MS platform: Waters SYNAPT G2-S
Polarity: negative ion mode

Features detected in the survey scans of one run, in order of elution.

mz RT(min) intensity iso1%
470.794 14.52 5.1e2 -
174.879 14.52 3.4e2 -
476.776 14.54 1.3e3 -
430.804 14.54 7.1e2 -
322.825 14.54 3.5e2 -
478.777 14.54 3.5e2 -
230.884 14.54 3.3e2 -
252.841 14.54 3.1e2 -
189.932 14.54 3.1e2 -
191.931 14.54 2.8e2 -
312.840 14.56 5.9e2 -
460.801 14.56 4.5e2 -
492.776 14.56 4.1e2 -
188.933 14.56 3.5e2 -
352.859 14.56 3.5e2 -
407.828 14.56 3.2e2 -
680.772 14.56 3.1e2 -
266.836 14.56 3.0e2 -
676.690 14.56 3.0e2 -
146.905 14.56 3.0e2 -
472.833 14.57 9.5e2 -
336.858 14.57 9.0e2 -
342.836 14.57 6.8e2 -
292.835 14.57 3.4e2 -
310.861 14.57 3.2e2 -
540.820 14.57 3.2e2 -
264.874 14.57 3.1e2 -
260.863 14.57 3.1e2 -
341.837 14.59 8.0e2 -
460.805 14.59 4.3e2 -
722.665 14.59 3.4e2 -
574.736 14.59 3.3e2 -
644.722 14.61 7.3e2 35
410.821 14.61 5.3e2 -
151.915 14.61 5.0e2 -
540.716 14.61 4.3e2 34
676.697 14.64 3.6e2 -
418.815 14.64 3.1e2 -
540.723 14.67 5.5e2 -
398.794 14.67 3.0e2 -
308.891 14.72 4.2e2 -
331.878 14.72 3.3e2 -
196.905 14.74 6.1e2 -
698.675 14.74 3.0e2 -
500.789 14.74 2.9e2 -
562.702 14.79 3.4e2 -
680.770 14.82 3.6e2 -
322.864 14.85 3.9e2 -
